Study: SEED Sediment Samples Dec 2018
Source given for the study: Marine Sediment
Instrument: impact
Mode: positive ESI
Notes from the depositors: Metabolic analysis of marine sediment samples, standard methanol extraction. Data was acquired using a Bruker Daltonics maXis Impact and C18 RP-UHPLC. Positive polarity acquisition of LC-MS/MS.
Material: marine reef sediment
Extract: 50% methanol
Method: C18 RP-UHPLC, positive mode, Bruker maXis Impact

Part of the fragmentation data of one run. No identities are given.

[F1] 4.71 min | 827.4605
431.1737 3
827.4622 100

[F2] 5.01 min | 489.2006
265.0829 5
489.2003 100

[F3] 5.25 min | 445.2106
445.2092 100

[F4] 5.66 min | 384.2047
95.0869 5
121.0264 4
133.0299 5
137.1326 33
148.0388 16
149.0237 100
150.0266 9
154.1601 4
164.1051 7
165.0645 7
166.0502 27
284.1631 20
285.1794 7
354.2179 5
358.2531 6

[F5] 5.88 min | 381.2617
149.0225 5
171.0629 40
173.0818 6
381.2599 100

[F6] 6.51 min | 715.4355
81.0687 2
95.0851 3
133.0869 4
307.2645 8
690.4172 2
712.4369 5
715.4335 100

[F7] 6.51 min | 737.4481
89.0590 2
133.0874 3
177.1131 2
307.2633 4
308.2664 1
671.4202 1
672.4147 1
691.0811 1
719.4342 1
734.0961 3
734.4370 3
734.7657 3
735.4422 1
737.4471 100

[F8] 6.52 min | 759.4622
89.0607 1
133.0856 3
145.0845 1
177.1104 2
216.9236 1
307.2628 7
644.0084 2
693.4223 2
693.9344 1
694.4310 1
734.4308 1
756.4545 2
757.4503 1
759.4597 100

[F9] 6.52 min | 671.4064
81.0664 2
89.0611 5
128.9520 2
133.0849 6
216.9192 3
307.2594 10
308.2625 3
437.2266 2
631.3783 4
646.0470 12
646.3784 12
646.7174 13
671.4071 100

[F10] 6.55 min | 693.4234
89.0580 2
133.0880 4
158.9628 2
307.2626 11
308.2641 3
318.2410 2
627.8853 1
646.0491 2
646.3884 2
675.7374 1
676.0612 2
690.0753 12
690.4120 19
690.7458 6
690.9102 3
691.0767 4
691.4120 3
693.4205 100

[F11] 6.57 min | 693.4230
89.0603 3
133.0865 5
216.9232 2
307.2614 12
318.2420 2
481.2691 2
646.0505 2
646.3864 4
675.3987 3
675.7310 5
676.0664 2
690.0743 18
690.4095 32
690.7450 16
690.9095 3
691.0802 6
691.4114 3
693.4198 100

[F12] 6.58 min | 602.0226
81.0729 4
89.0601 15
133.0810 5
262.9239 7
297.1448 4
307.2646 8
308.2657 5
318.2405 12
319.2454 5
342.8836 4
481.2626 5
558.0243 4
600.0334 6
600.3553 5
602.0219 100

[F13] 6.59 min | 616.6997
289.9419 9
290.9289 10
307.2639 7
311.9447 7
318.2426 23
319.2494 11
331.9536 18
351.9593 9
353.9518 9
393.9701 24
413.9788 14
415.9717 16
455.9831 30
475.9906 26
477.9895 32
540.0056 100
558.0178 44
616.6964 76

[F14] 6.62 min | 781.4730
133.0846 5
307.2621 9
715.4375 4
715.9480 4
781.4783 100

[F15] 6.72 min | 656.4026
133.0876 2
200.9521 1
307.2638 5
599.8761 1
653.8934 1
656.4016 100

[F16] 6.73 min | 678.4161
89.0614 1
119.0848 1
144.0751 2
200.9546 1
226.9462 1
307.2653 4
308.2680 1
612.3731 1
612.8680 1
621.3549 1
675.4027 1
675.9162 1
676.4222 1
678.4153 100

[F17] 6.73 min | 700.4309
158.9674 2
226.9497 5
307.2655 4
634.3898 6
634.8916 4
635.3970 1
635.8969 1
643.8713 1
644.0106 2
697.4244 1
698.4449 1
700.4285 100

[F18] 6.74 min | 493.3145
104.1066 5
493.3136 100

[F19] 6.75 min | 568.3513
81.0702 1
89.0611 1
133.0844 1
177.1151 1
307.2645 5
308.2645 2
371.1631 1
511.3008 1
511.8016 1
565.3390 1
565.8461 1
568.3503 100

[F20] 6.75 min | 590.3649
133.0871 2
177.1147 1
307.2629 5
308.2675 1
524.3258 1
524.8301 1
533.1295 1
533.3001 1
587.3508 1
590.3639 100

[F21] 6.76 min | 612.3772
89.0594 1
140.0672 1
200.9493 2
216.9197 1
307.2588 4
308.2731 1
465.5261 1
524.3209 1
546.3378 5
546.8364 1
609.3456 3
610.3381 2
612.3755 100

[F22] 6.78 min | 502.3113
137.1300 2
307.2613 10
500.2926 3
502.3111 100

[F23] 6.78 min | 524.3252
307.2654 6
522.3196 3
524.3218 100

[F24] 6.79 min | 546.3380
107.0855 2
137.1343 2
158.9655 2
307.2599 13
543.3718 7
544.3265 2
546.3373 100

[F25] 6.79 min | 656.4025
177.1147 2
307.2610 6
308.2664 3
590.3654 4
590.8585 2
656.4025 100

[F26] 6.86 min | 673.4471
200.9497 3
226.9524 2
227.2006 5
608.3678 3
673.4467 100

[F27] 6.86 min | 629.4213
73.0278 2
133.0846 3
166.0937 2
226.9510 3
227.2007 22
626.3964 2
629.4193 100

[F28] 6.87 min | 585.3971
89.0619 10
133.0860 11
227.2003 100
228.2042 19
558.0187 18

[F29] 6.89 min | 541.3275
89.0603 1
200.9500 1
227.2007 11
228.2063 2
538.8207 1
541.3268 100

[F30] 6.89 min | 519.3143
89.0594 1
133.0848 1
227.2007 13
228.2029 2
519.3135 100

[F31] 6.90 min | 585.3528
128.9530 3
227.1987 8
301.1363 3
475.2858 4
497.2992 2
497.7974 3
519.3148 29
519.8167 16
520.3159 3
558.0200 3
582.3248 3
585.3536 100

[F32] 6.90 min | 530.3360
227.2008 48
228.2033 9
497.3005 100
497.8018 54
498.3012 11
498.8041 5

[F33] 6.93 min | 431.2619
89.0603 3
133.0870 3
174.0724 3
196.0844 3
227.2005 71
228.2043 11
233.0713 3
428.2529 4
428.7520 5
431.2614 100

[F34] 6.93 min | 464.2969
95.0832 4
133.0856 6
227.2009 100
228.2030 18
333.1869 9
431.2607 8

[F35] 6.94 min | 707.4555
707.4558 100
707.8113 1

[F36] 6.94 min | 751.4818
751.4818 100

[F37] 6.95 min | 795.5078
663.4300 2
795.5082 100

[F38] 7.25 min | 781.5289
128.9531 3
206.8985 3
216.9236 3
226.9492 6
262.9188 3
276.2292 40
277.2328 3
278.2354 3
781.5270 100

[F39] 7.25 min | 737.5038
226.9527 1
262.9245 1
307.2596 1
737.5020 100

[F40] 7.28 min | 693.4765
90.9789 5
158.9616 12
226.9516 13
437.1946 12
693.4777 100

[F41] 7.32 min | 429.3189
90.9782 1
158.9653 1
311.2955 18
312.2990 2
429.3191 100

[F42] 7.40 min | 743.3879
90.9766 3
200.9505 5
216.9230 4
226.9515 5
336.9291 7
743.3848 100

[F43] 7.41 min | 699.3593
158.9650 2
226.9501 4
294.9333 1
644.0012 2
699.3598 100

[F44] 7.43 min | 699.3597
158.9625 8
200.9516 5
226.9496 10
644.0148 8
697.4352 11
699.3615 100

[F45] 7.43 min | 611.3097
128.9538 1
200.9514 3
307.2603 1
609.3390 2
611.3082 100

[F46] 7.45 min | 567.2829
90.9782 1
158.9624 2
226.9494 1
227.2023 1
567.2817 100

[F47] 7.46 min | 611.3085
158.9619 3
200.9517 13
226.9521 3
288.9251 2
607.8851 6
609.3438 9
611.3084 100

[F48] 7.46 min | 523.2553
523.1405 1
523.2549 100

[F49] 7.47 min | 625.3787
477.9907 6
540.0062 12
558.0183 5
622.0294 100
623.0317 26

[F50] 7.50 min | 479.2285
164.9308 5
479.2303 100

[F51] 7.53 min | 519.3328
200.9512 2
517.3822 3
519.3322 100

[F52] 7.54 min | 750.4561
89.0612 2
90.9754 2
158.9614 2
226.9465 3
307.2618 4
308.2657 2
352.8975 2
684.9347 2
750.4574 100

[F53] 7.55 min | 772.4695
140.0687 2
226.9525 9
307.2640 7
362.9291 2
706.4234 3
706.9305 2
772.4695 100

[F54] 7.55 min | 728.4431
133.0855 2
151.1516 2
158.9660 2
216.9243 2
226.9525 3
307.2662 4
390.8710 2
662.4025 3
662.8989 2
709.7537 2
728.4422 100

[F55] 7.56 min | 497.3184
90.9759 5
128.9524 4
158.9638 9
226.9509 8
497.3176 100

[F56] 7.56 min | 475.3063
89.0607 2
200.9507 4
473.3348 2
475.3069 100

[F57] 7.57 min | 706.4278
158.9638 5
218.9184 3
226.9488 5
307.2631 3
507.2783 8
640.3807 2
644.0157 8
702.6553 2
706.4271 100

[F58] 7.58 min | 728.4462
158.9626 4
216.9245 4
226.9475 4
255.2333 12
507.2701 7
662.9026 4
709.4194 4
728.4446 100

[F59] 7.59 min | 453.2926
450.2873 2
453.2936 100

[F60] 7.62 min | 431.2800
90.9769 9
147.1045 3
158.9628 14
226.9517 8
311.2852 3
431.2807 100

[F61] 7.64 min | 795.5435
794.4897 1
794.9814 1
795.5449 100

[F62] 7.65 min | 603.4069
90.9753 6
200.9527 13
206.8918 6
603.4079 100

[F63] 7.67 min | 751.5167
751.5178 100

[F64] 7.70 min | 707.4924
707.4924 100

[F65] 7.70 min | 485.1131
128.9551 4
265.0842 7
485.1124 100

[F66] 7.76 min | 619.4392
289.9432 1
331.9544 1
351.9592 1
393.9711 2
413.9774 1
415.9733 1
455.9859 2
457.9841 1
475.9956 2
477.9908 4
540.0052 9
541.0086 1
558.0184 3
619.4391 100

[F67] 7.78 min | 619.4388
289.9437 3
331.9537 6
333.9503 2
351.9585 4
393.9702 8
395.9673 2
413.9797 5
415.9722 6
455.9900 7
457.9849 2
475.9938 12
477.9883 15
478.9904 2
540.0058 45
541.0094 3
558.0170 15
619.4399 100

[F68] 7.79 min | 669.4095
64.9775 3
128.9516 3
140.0704 3
158.9673 3
200.9509 16
226.9491 5
622.0486 2
667.4221 3
669.4106 100

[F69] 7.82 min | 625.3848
477.9882 5
540.0067 12
622.0287 100
623.0325 26
625.3839 9

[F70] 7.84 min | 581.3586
107.0850 1
200.9529 1
307.2628 2
578.4355 1
581.3593 100

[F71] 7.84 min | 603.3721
200.9529 3
533.1324 2
537.3369 2
603.3718 100

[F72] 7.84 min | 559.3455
128.9557 1
158.9633 1
307.2651 2
559.3455 100

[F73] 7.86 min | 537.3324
89.0576 1
90.9784 1
128.9527 1
133.0855 1
158.9637 1
200.9521 1
216.9197 1
307.2681 2
537.3320 100

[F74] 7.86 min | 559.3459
158.9623 1
216.9241 1
226.9537 2
559.3444 100
